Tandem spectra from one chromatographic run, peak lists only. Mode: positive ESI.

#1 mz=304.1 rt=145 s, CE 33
m/z Relative
199.0 23
286.3 25
287.0 100

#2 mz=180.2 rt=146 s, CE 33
m/z Relative
131.9 9
133.0 59
134.0 74
135.1 14
161.0 7
162.3 13
163.0 100

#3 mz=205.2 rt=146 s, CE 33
m/z Relative
149.0 12
158.1 9
169.0 9
170.1 26
174.1 4
186.1 51
187.1 100
188.0 8

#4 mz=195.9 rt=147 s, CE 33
m/z Relative
163.1 17
163.9 100
177.1 14
178.1 4
181.9 5

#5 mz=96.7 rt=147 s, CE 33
m/z Relative
95.9 57
97.0 100

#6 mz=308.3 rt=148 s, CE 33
m/z Relative
272.2 100
273.3 19

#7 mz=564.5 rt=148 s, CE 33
m/z Relative
340.4 100
341.4 21
342.4 38
356.3 14
384.4 47
385.5 10
402.5 40
403.4 10
502.4 20
518.5 12

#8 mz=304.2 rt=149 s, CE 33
m/z Relative
199.0 19
286.9 100

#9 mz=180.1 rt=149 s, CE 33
m/z Relative
131.9 10
133.0 46
134.1 46
135.0 9
161.0 7
162.2 11
163.1 100

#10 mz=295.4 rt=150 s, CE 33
m/z Relative
135.9 31
233.1 5
277.8 100

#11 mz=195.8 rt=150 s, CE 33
m/z Relative
163.1 17
163.9 100
177.1 5
181.7 6

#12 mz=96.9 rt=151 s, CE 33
m/z Relative
68.9 1
96.8 100

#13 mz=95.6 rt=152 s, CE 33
m/z Relative
94.9 58
95.9 100

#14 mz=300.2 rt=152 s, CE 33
m/z Relative
283.1 100

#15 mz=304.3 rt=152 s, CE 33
m/z Relative
199.2 19
286.3 18
287.0 100

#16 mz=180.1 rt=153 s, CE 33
m/z Relative
122.0 18
131.9 11
132.9 52
134.0 49
135.0 10
135.9 18
160.9 8
162.2 14
163.1 100
164.1 27

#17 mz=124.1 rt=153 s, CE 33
m/z Relative
67.8 8
106.1 12
106.9 100
123.9 61

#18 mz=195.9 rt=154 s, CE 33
m/z Relative
163.2 14
164.0 100
177.1 4
181.8 5

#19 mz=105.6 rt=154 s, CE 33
m/z Relative
59.9 8
72.8 100
76.9 8
88.0 45
89.0 75

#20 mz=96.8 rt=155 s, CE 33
m/z Relative
95.9 82
96.9 100

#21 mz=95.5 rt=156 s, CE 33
m/z Relative
67.0 1
92.9 1
95.8 100

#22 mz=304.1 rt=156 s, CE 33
m/z Relative
199.2 19
286.9 100

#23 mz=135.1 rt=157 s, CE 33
m/z Relative
88.9 100
135.0 28

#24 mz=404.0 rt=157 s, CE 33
m/z Relative
207.0 24
225.1 100

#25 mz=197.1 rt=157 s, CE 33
m/z Relative
151.0 6
163.9 6
178.2 12
179.1 100

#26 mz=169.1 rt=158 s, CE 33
m/z Relative
151.0 100

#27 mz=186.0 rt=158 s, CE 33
m/z Relative
109.9 100
110.9 7
139.1 9
157.1 14
167.0 67
167.9 22
169.0 49

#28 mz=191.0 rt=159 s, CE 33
m/z Relative
118.1 5
130.1 14
143.1 4
159.0 5
160.3 5
161.1 21
172.3 39
173.0 100

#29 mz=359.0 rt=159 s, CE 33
m/z Relative
190.1 23
191.1 100

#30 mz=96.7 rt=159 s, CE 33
m/z Relative
67.0 1
96.9 100

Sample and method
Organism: Nicotiana tabacum
Sample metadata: material: leaf; method: LC-MS positive ion mode, Thermo LTQ; strain: White Burley
Title: M-CMV infected Nicotiana tabacum
